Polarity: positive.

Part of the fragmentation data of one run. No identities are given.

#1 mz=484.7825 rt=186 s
+++ [> 30 %]: 133.0872 89.0585 476.2705 437.2414 476.7729 481.2541
++ [10–30 %]: 305.1578 393.2080 290.9922 454.2512

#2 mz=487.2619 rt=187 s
+++ [> 30 %]: 487.2621
++ [10–30 %]: 484.2555 484.7559
+ [≤ 10 %]: 89.0593 133.0869 476.2797 476.7752 101.0579 462.2412 485.2505

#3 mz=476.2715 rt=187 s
+++ [> 30 %]: 89.0599 133.0846
++ [10–30 %]: 145.0843 465.2744 349.1857 437.2353 393.2119 87.0459 437.2037 178.1141

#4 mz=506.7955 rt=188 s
+++ [> 30 %]: 133.0879 89.0619 498.2823 498.7908 449.2430 499.2953 181.0483 291.1620 505.2227 401.2237

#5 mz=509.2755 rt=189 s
+++ [> 30 %]: 509.2746
++ [10–30 %]: 506.2685 506.7691
+ [≤ 10 %]: 498.2823 507.2776 89.0608 133.0862 498.7859 393.2062 437.2374

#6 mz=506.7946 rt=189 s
+++ [> 30 %]: 498.2863 251.0837 484.7576 89.0578 269.1475 189.0472 233.0715 437.2383 177.1129
++ [10–30 %]: 484.2579

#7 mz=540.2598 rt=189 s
+++ [> 30 %]: 517.2559 517.7573 518.2613
++ [10–30 %]: 509.7785 506.7607 509.2550 518.7240 226.0784 518.7565 373.8574

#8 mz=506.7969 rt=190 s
+++ [> 30 %]: 89.0628 177.1114 133.0812
++ [10–30 %]: 166.0917 307.1288 493.2691 488.0460 117.0769 309.1963 181.1012

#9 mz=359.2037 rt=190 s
+++ [> 30 %]: 359.2051
++ [10–30 %]: 163.0329
+ [≤ 10 %]: 321.1205 277.1051 243.7990 352.1830 317.0741 144.0776 234.9470 139.0730

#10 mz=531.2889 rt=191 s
+++ [> 30 %]: 531.2888
++ [10–30 %]: 528.2764 528.7792
+ [≤ 10 %]: 89.0595 520.2957 520.7947 529.2894 133.0842 177.1132 291.1637

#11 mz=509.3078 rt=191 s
+++ [> 30 %]: 133.0854 89.0608 177.1139
++ [10–30 %]: 145.0872 327.2031 506.2713 239.1506 134.0890 506.7655 371.2307

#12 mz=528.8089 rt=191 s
+++ [> 30 %]: 520.2923 89.0599 437.2318 393.2124 177.1126 520.7916 133.0870 521.3024 385.6668 321.1304

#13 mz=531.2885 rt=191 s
+++ [> 30 %]: 531.2877
++ [10–30 %]: 528.2784
+ [≤ 10 %]: 528.7833 520.2928 529.2860 89.0586 529.7780 520.8036 133.0866 247.1313

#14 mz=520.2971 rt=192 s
+++ [> 30 %]: 133.0875 89.0606 520.2930 509.8088
++ [10–30 %]: 437.2364 393.2125 449.2322 221.1388 361.1811 101.0588

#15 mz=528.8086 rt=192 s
+++ [> 30 %]: 520.2963 89.0601 177.1127 520.7943 133.0883
++ [10–30 %]: 349.1779 437.2372 305.1594 87.0426 394.4874

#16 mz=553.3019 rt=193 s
+++ [> 30 %]: 553.3011
++ [10–30 %]: 550.7933
+ [≤ 10 %]: 550.2894 551.2961 542.8076 542.3103 133.0872 89.0610 525.2817 543.3082

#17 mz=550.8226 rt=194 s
+++ [> 30 %]: 542.8102 542.3046 89.0593 133.0876 540.3291 544.3127 291.1632 437.2276
++ [10–30 %]: 334.9260 239.1470

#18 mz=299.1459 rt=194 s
+++ [> 30 %]: 299.1463
++ [10–30 %]: 211.1444 155.1056 255.0630 243.0286 297.2421 226.9943
+ [≤ 10 %]: 237.1049 83.0886 142.1249

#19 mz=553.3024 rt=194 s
+++ [> 30 %]: 553.3014
++ [10–30 %]: 550.2922
+ [≤ 10 %]: 550.7969 551.2980 542.3086 551.7894 133.0866 542.8021 393.2038 543.3107

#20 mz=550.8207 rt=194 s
+++ [> 30 %]: 542.8126 89.0612 542.3141
++ [10–30 %]: 549.2521 133.0869 276.1660 207.0565 233.0736 449.2334 177.1105

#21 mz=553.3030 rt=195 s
+++ [> 30 %]: 553.3032
++ [10–30 %]: 550.2916 550.7927 133.0852 89.0601
+ [≤ 10 %]: 551.2933 177.1131 542.3308 327.2023 371.2279

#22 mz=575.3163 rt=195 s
+++ [> 30 %]: 575.3151
++ [10–30 %]: 572.3009 572.8068
+ [≤ 10 %]: 573.3041 564.3236 481.2704 89.0569 133.0840 291.1599 564.8256

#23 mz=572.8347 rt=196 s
+++ [> 30 %]: 564.3228 133.0870 564.8320 89.0603 251.0810
++ [10–30 %]: 177.1100 241.1381 231.0489 280.9902 166.0858

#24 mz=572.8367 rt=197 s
+++ [> 30 %]: 133.0844 564.8220 564.3210 565.3346 89.0602 197.0547 520.3028 233.0699 207.0499 134.9943

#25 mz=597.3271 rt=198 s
+++ [> 30 %]: 597.3291
++ [10–30 %]: 594.3243 586.3353 594.8165
+ [≤ 10 %]: 595.3177 586.8453 594.3720 183.0892 277.1015 188.1035

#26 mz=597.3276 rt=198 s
+++ [> 30 %]: 597.3269
++ [10–30 %]: 594.3245
+ [≤ 10 %]: 594.8226 586.3339 595.3425 89.0607 269.1512 133.0915 595.8254 161.0951

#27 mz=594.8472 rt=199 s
+++ [> 30 %]: 89.0588 586.3462 572.3336 586.8306 545.8834 231.1403 477.0151 285.1587 305.1506 365.1894

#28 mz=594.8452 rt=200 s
+++ [> 30 %]: 593.2883 586.3434 586.8519 89.0599 133.0826 586.8312 223.0693 432.0529 553.3356 163.0218

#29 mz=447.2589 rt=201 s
+++ [> 30 %]: 447.2555
+ [≤ 10 %]: 224.0455 205.0776 445.2185 161.1194 234.9668 187.0877 399.0314 131.0702 293.1245

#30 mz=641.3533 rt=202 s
+++ [> 30 %]: 641.3574
++ [10–30 %]: 638.3560 638.8405 586.8510 639.3278
+ [≤ 10 %]: 630.8674 195.9852 199.9764 638.3170 459.1169

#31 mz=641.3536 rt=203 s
+++ [> 30 %]: 641.3525
++ [10–30 %]: 638.8523 639.3510 396.0509
+ [≤ 10 %]: 348.0147 625.5192 133.0878 342.0401 325.1484 252.0816

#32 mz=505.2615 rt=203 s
+++ [> 30 %]: 505.2598
++ [10–30 %]: 324.2016 343.1657 416.7729 189.9986
+ [≤ 10 %]: 268.1387 275.2097 308.3258 417.1167 503.2419

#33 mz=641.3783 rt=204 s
+++ [> 30 %]: 638.3521 133.0868 151.0449 573.1885
++ [10–30 %]: 639.3781 630.8632 184.0731 585.3854 145.0887 386.8046

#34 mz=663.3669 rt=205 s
+++ [> 30 %]: 663.3680
++ [10–30 %]: 660.8970 660.3588 660.8526 661.3479 89.0624 368.0622
+ [≤ 10 %]: 661.3864 445.5423 652.3734

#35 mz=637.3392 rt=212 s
+++ [> 30 %]: 637.3394
++ [10–30 %]: 488.1617
+ [≤ 10 %]: 241.1423 413.0678 231.0197 276.1683 532.1793 367.0661 385.9805 242.9674

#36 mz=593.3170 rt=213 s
+++ [> 30 %]: 593.3172
++ [10–30 %]: 591.3178
+ [≤ 10 %]: 509.7634 131.0039 591.6439 417.2526 382.1924 463.1985 434.1012 184.0743

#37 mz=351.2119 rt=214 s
+++ [> 30 %]: 351.2167
++ [10–30 %]: 349.2026
+ [≤ 10 %]: 181.0847 349.6904 178.0728 349.1612 241.0045 211.0722 349.1199 305.1810

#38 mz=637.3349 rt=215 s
+++ [> 30 %]: 637.3359
++ [10–30 %]: 635.3383
+ [≤ 10 %]: 188.0282 233.0723 317.1047 298.8720 404.7097 440.9538 603.1096 313.9417

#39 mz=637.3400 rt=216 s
+++ [> 30 %]: 637.3400
++ [10–30 %]: 370.1008
+ [≤ 10 %]: 469.3205 457.0685 247.0872 248.9194 324.9762 580.1295 418.1089 494.9052

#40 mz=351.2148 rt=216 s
+++ [> 30 %]: 351.2131
++ [10–30 %]: 349.1957
+ [≤ 10 %]: 195.1091 256.0795 144.0579 241.0817 246.1084 293.0343 305.1388 290.1418

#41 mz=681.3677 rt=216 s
+++ [> 30 %]: 681.3634
+ [≤ 10 %]: 507.2663 359.0746 320.1663 465.1833 294.0573 347.9798 426.0697 467.0805 651.2219

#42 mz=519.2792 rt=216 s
+++ [> 30 %]: 519.2753
+ [≤ 10 %]: 516.2732 517.2463 177.1071 305.2157 386.1282 426.2967 215.0803 379.0510 482.7466

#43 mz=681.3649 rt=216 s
+++ [> 30 %]: 681.3672
+ [≤ 10 %]: 220.1369 616.1592 467.2450 261.1111 584.1418 266.1515 217.0522 350.9787 663.9658

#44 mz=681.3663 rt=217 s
+++ [> 30 %]: 681.3708
+ [≤ 10 %]: 679.3448 656.2541 527.0172 452.5524 575.6512 136.9922 493.2612 611.9818 339.0584

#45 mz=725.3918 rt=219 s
+++ [> 30 %]: 725.3947
++ [10–30 %]: 644.0078
+ [≤ 10 %]: 553.4681 723.3786 536.4064 564.2086 630.6642 148.1125 237.0918 390.1742

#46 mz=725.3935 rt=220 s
+++ [> 30 %]: 725.3925
+ [≤ 10 %]: 538.3211 87.0313 653.0637 377.4497 538.6188 513.1221 633.1934 325.0505 528.7249

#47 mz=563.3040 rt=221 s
+++ [> 30 %]: 563.3063
+ [≤ 10 %]: 556.3213 339.0794 560.3594 251.1430 337.1065 464.9957 375.2007 460.1087 186.1332

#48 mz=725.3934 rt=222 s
+++ [> 30 %]: 725.3928
+ [≤ 10 %]: 151.0154 597.0751 723.3862 307.1037 566.0991 334.0539 405.1216 398.0605 547.1138

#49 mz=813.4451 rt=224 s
+++ [> 30 %]: 813.4429
+ [≤ 10 %]: 468.9547 551.1306 287.8973 811.4496 237.0801 181.0505 407.9933 427.1952 465.9999

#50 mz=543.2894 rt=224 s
+++ [> 30 %]: 543.2849
++ [10–30 %]: 541.2836 540.2897 538.7578 475.1707 290.1302 421.0004
+ [≤ 10 %]: 333.1803 397.0292 95.0531

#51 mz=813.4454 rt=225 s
+++ [> 30 %]: 813.4430
+ [≤ 10 %]: 625.3425 810.3887 646.8963 739.8076 429.0294 753.2119 468.1949 644.0031 420.9264

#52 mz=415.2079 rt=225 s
+++ [> 30 %]: 415.2111 413.2123
++ [10–30 %]: 330.1570 260.9859 251.0839 235.0975 243.0618
+ [≤ 10 %]: 373.1945 409.2331 215.1485

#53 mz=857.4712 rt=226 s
+++ [> 30 %]: 857.4733
+ [≤ 10 %]: 669.3775 425.4916 179.0798 313.0969 731.0226 653.3379 189.0447 246.0558 476.4580

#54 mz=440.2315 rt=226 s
+++ [> 30 %]: 440.2302
++ [10–30 %]: 437.7255 420.2304
+ [≤ 10 %]: 436.2303 251.1655 335.1237 438.2342 437.2551 352.6898 287.0638

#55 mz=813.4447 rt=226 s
+++ [> 30 %]: 813.4412
+ [≤ 10 %]: 809.4623 453.0208 556.2954 805.5274 644.0084 622.0261 316.9503 596.6093 766.5222

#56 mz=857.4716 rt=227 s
+++ [> 30 %]: 857.4680
+ [≤ 10 %]: 402.0332 609.0979 667.0770 853.5254 402.9934 482.0738 819.2821 270.0887 444.1566

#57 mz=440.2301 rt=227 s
+++ [> 30 %]: 440.2329
++ [10–30 %]: 229.1438 215.1317 422.2300 191.1407 87.0335 245.0645
+ [≤ 10 %]: 255.0600 256.1290 387.1920

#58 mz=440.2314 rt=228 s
+++ [> 30 %]: 440.2274
++ [10–30 %]: 400.7987 89.0610 189.1119
+ [≤ 10 %]: 200.1533 229.1524 125.1094 185.0996 221.0105 259.1569

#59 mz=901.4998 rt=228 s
+++ [> 30 %]: 901.5018
+ [≤ 10 %]: 349.2351 776.0894 827.0920 191.0338 683.5811 899.2944 191.0686 536.9352 590.3985

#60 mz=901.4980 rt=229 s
+++ [> 30 %]: 901.4941
+ [≤ 10 %]: 536.6559 898.5405 590.1336 454.9856 604.6884 279.8791 824.1915 574.1760 661.1386

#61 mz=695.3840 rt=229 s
+++ [> 30 %]: 695.3860
++ [10–30 %]: 693.3519
+ [≤ 10 %]: 486.8685 402.0019 240.9876 296.0394 394.0451 572.6471 328.0003 555.0992

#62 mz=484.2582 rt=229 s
+++ [> 30 %]: 484.2565
++ [10–30 %]: 481.7493 481.2476 464.2558 215.1260
+ [≤ 10 %]: 321.1552 465.2740 216.1273 464.3069 454.3688

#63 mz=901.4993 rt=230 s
+++ [> 30 %]: 901.4965
+ [≤ 10 %]: 349.1880 215.1213 374.1419 659.4199 419.0731 695.6950 379.9515 754.4028 248.0563

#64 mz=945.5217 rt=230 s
+++ [> 30 %]: 945.5218
+ [≤ 10 %]: 578.2100 522.1750 243.1337 215.1255 811.4725 842.4657 411.1346 464.8862 373.0922

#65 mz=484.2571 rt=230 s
+++ [> 30 %]: 484.2552
+ [≤ 10 %]: 481.2459 464.2550 481.7422 215.1268 189.1110 89.0618 207.0502 459.1971 482.2469

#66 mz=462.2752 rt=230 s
+++ [> 30 %]: 215.1284 133.0872 89.0606 199.1302 442.2551 459.7391 459.2600 189.1157 277.0508 307.1044

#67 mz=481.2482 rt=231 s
+++ [> 30 %]: 215.1297 481.2462 464.2561 87.0427
++ [10–30 %]: 254.8910 396.2045 303.1770 203.0939 442.5151 237.1086

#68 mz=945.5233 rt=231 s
+++ [> 30 %]: 945.5253
+ [≤ 10 %]: 941.5640 851.3504 619.6530 283.1133 574.6514 430.0075 532.5063 808.2850 926.7700

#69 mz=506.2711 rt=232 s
+++ [> 30 %]: 506.2675
++ [10–30 %]: 503.2623 486.2685
+ [≤ 10 %]: 215.1290 133.0852 503.7644 504.2684 486.7829 487.2726 89.0590

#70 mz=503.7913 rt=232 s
+++ [> 30 %]: 215.1289 486.2639 333.1100 419.8127 177.1102 486.7755 333.0445
++ [10–30 %]: 372.6599 403.1622 483.2251

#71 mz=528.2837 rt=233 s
+++ [> 30 %]: 528.2842
++ [10–30 %]: 525.2687 508.2900
+ [≤ 10 %]: 508.7882 526.2770 215.1289 517.2838 517.7921 177.1113 525.6112

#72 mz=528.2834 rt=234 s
+++ [> 30 %]: 528.2821
++ [10–30 %]: 525.2763 508.2857 525.7761
+ [≤ 10 %]: 526.2720 215.1287 121.0773 189.1139 377.2295 347.1989

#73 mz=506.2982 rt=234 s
+++ [> 30 %]: 215.1260 503.2758 503.7589 133.0825 303.1813 89.0574 121.0793 391.2304
++ [10–30 %]: 259.1581 304.1925

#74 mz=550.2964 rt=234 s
+++ [> 30 %]: 550.2962
++ [10–30 %]: 547.3117 530.7900 530.2985
+ [≤ 10 %]: 508.2938 548.2897 215.1339 548.7687 389.1603 513.2256

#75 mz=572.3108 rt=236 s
+++ [> 30 %]: 572.3112
++ [10–30 %]: 569.7968 569.3016 89.0575 570.3671
+ [≤ 10 %]: 321.1985 485.6597 570.3012 280.1014 478.2668

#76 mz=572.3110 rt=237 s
+++ [> 30 %]: 572.3090
++ [10–30 %]: 215.1308
+ [≤ 10 %]: 569.8038 569.3041 89.0598 552.3222 476.2695 552.8185 133.0898 177.1134

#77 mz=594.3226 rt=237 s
+++ [> 30 %]: 594.3254
++ [10–30 %]: 591.3115 215.1280 592.3101
+ [≤ 10 %]: 561.3312 591.8444 207.0573 405.4077 172.1127 467.0556

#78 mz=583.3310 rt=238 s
+++ [> 30 %]: 215.1276
++ [10–30 %]: 574.3226 397.4262 283.1780 580.3052 301.0963 193.0882 498.2618 119.0929 575.3632

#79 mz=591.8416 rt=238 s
+++ [> 30 %]: 591.8422 215.1293 583.8345 239.1476 574.8244 589.2971
++ [10–30 %]: 442.2172 323.1937 271.1349 574.3311

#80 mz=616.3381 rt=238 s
+++ [> 30 %]: 616.3363
++ [10–30 %]: 558.0178 287.9454 393.9662 247.9295 477.9861 215.1282 413.9754 540.0045 274.9395

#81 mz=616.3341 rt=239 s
+++ [> 30 %]: 616.3324
+ [≤ 10 %]: 613.3285 215.1288 539.9998 605.8414 311.9485 605.3423 393.9705 267.9382 243.9392

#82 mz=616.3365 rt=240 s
+++ [> 30 %]: 616.3344
++ [10–30 %]: 613.8308
+ [≤ 10 %]: 540.0122 614.3394 393.9716 413.9739 331.9574 246.9188 613.3270 215.1278

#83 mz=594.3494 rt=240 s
+++ [> 30 %]: 133.0860 592.3005 591.3397 592.8145 303.1802 565.3331 177.1133 349.1422 582.2936 215.1241

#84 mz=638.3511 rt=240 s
+++ [> 30 %]: 638.3488
++ [10–30 %]: 636.3299 618.3624 635.8340 590.7619 636.3753 611.3001
+ [≤ 10 %]: 516.0759 303.0391 556.2156

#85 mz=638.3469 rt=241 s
+++ [> 30 %]: 638.3468
++ [10–30 %]: 635.8400 635.3378 636.3332 215.1268
+ [≤ 10 %]: 87.0442 319.0084 627.3528 239.9937 246.9140

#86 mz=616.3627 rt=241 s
+++ [> 30 %]: 215.1278 558.0256 247.9328 246.9186 245.9384 187.1164 287.9485 477.9930 263.9485 267.9444

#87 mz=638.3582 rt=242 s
+++ [> 30 %]: 133.0891 215.1223 635.3155 636.3748 89.0604 593.4996 403.2352 635.3573 629.3784 129.0880

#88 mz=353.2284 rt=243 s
+++ [> 30 %]: 353.2289
++ [10–30 %]: 351.2155 292.0943
+ [≤ 10 %]: 351.1928 300.9177 238.9673 210.9911 255.9966 188.1230 276.1173

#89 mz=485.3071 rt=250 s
+++ [> 30 %]: 485.3138
++ [10–30 %]: 483.2394 483.1861
+ [≤ 10 %]: 403.3941 209.0515 318.1263 222.0846 357.1458 303.1214 193.1206

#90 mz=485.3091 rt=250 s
+++ [> 30 %]: 485.3105
++ [10–30 %]: 483.2690
+ [≤ 10 %]: 126.0962 240.0128 335.1449 282.0297 282.9304 375.1640 134.0815 432.1160

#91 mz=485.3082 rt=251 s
+++ [> 30 %]: 485.3087
+ [≤ 10 %]: 418.2407 204.0831 224.9355 283.0395 283.1674 465.0575 427.5102 453.1783 464.1942

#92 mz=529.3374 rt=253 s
+++ [> 30 %]: 529.3334
++ [10–30 %]: 527.2859
+ [≤ 10 %]: 133.0862 527.2084 166.0873 414.9229 464.1093 203.1342 383.9131 456.1246

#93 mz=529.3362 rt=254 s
+++ [> 30 %]: 529.3333
+ [≤ 10 %]: 527.3540 527.2529 446.2766 289.1834 527.0115 269.0682 305.1772 272.0988 403.0156

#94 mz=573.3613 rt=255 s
+++ [> 30 %]: 573.3589
+ [≤ 10 %]: 571.3424 197.0950 215.1283 290.0728 474.2084 138.1015 482.3317 197.1160 358.9756

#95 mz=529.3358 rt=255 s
+++ [> 30 %]: 529.3332
++ [10–30 %]: 527.3221 370.9089 137.0984 456.1341 436.0512 415.0504 434.2161
+ [≤ 10 %]: 133.1008 443.0362

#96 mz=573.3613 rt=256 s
+++ [> 30 %]: 573.3607
++ [10–30 %]: 571.3293
+ [≤ 10 %]: 570.8118 571.2888 570.3257 534.4698 514.2808 201.1286 442.6551 348.0732

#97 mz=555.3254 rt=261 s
+++ [> 30 %]: 555.3275 552.3108
++ [10–30 %]: 133.0846 553.3173 552.8126 339.2556 553.3562
+ [≤ 10 %]: 309.1937 319.1660 539.1528

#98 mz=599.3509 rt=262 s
+++ [> 30 %]: 599.3517
++ [10–30 %]: 596.3467 596.8435 597.3546 509.2867 538.5751
+ [≤ 10 %]: 597.8235 449.0616 313.2205 351.1331

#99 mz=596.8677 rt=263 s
+++ [> 30 %]: 344.9946 289.1871 426.7052 553.6128 239.1572 336.1468 483.0899 386.0474 146.1018 395.7353

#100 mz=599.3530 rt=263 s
+++ [> 30 %]: 599.3524 596.3376
++ [10–30 %]: 596.8452 597.3519
+ [≤ 10 %]: 562.0044 574.2950 239.1391 597.3041 161.0335 176.0941

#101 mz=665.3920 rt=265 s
+++ [> 30 %]: 665.3925 662.8729
++ [10–30 %]: 662.3820 339.2619 663.4212 339.2212 662.9183 663.3433 283.1736
+ [≤ 10 %]: 99.0838

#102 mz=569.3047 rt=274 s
+++ [> 30 %]: 569.3053
++ [10–30 %]: 216.1358 89.0605 567.3143 501.8773 177.1091 215.1200 475.1968 548.3159 566.2925

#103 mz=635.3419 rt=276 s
+++ [> 30 %]: 635.3472
++ [10–30 %]: 215.1280 633.3594 369.1974 632.3350 277.0943 444.1874
+ [≤ 10 %]: 257.1404 606.3373 277.0511

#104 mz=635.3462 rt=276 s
+++ [> 30 %]: 635.3427 215.1242
++ [10–30 %]: 632.3416 632.8257 614.7695 633.3680
+ [≤ 10 %]: 412.7047 633.3386 598.8118 171.1177

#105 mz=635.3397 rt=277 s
+++ [> 30 %]: 635.3436 215.1264 632.8473
++ [10–30 %]: 633.3248 632.3307 633.3703 435.2454 615.3451 630.2023 609.3350

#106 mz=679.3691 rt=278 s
+++ [> 30 %]: 679.3726 215.1289
++ [10–30 %]: 676.8711 89.0600 626.3870 666.0053 677.3472 677.3834 334.0164 296.1513

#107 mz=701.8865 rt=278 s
+++ [> 30 %]: 215.1311 644.0147 699.9015 259.1518 698.8442 639.1572 277.2172 605.7881 610.7721 646.1796

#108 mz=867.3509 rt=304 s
+++ [> 30 %]: 453.1656
++ [10–30 %]: 454.1707 437.1895 438.1932
+ [≤ 10 %]: 460.2711 563.8828 567.0941 864.4907 455.1787 227.0603

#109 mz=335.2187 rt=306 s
+++ [> 30 %]: 335.2210
++ [10–30 %]: 281.9755 213.0703
+ [≤ 10 %]: 121.1020 278.0914 262.0549 237.0730 309.0781 143.0891 333.2109

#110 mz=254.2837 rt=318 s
+++ [> 30 %]: 254.2833
++ [10–30 %]: 97.1049 98.1047
+ [≤ 10 %]: 101.0621 192.0495 111.1159 213.0056 127.0802 188.0662 203.0427

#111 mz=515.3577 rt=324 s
+++ [> 30 %]: 515.3620
++ [10–30 %]: 513.3397 133.0870 287.1895 153.1090 512.3347
+ [≤ 10 %]: 421.6940 447.0065 294.9987 301.2126

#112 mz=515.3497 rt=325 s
+++ [> 30 %]: 515.3549
++ [10–30 %]: 513.3568 183.0783 202.1685 196.9091 512.2974 274.0887 402.2377 411.0640 479.3544

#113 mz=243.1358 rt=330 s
+++ [> 30 %]: 243.1338
++ [10–30 %]: 163.0320
+ [≤ 10 %]: 182.1592 238.9075 157.9714 203.0149 182.1028 144.9916 230.1248

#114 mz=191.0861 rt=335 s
+++ [> 30 %]: 191.0828
++ [10–30 %]: 189.0663 180.0870
+ [≤ 10 %]: 181.0704 167.9677 168.9780

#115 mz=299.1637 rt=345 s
+++ [> 30 %]: 299.1634
++ [10–30 %]: 297.2068
+ [≤ 10 %]: 277.0701 276.0126 123.0795 177.0888 283.1775 239.2351 274.9559 179.1807

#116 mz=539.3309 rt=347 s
+++ [> 30 %]: 536.8424 361.1276 537.3389 181.1653 532.0309 215.1208 169.0138 418.6766 135.1111 497.2079

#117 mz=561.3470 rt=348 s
+++ [> 30 %]: 561.3394
++ [10–30 %]: 558.8329 559.3384 307.2651
+ [≤ 10 %]: 558.3415 559.3786 513.1974 543.3309 169.1618 363.0772

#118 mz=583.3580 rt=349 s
+++ [> 30 %]: 583.3555
++ [10–30 %]: 581.3461 425.2598 580.3372 230.0446 302.9370 521.2173 325.2606 557.0603
+ [≤ 10 %]: 145.0898
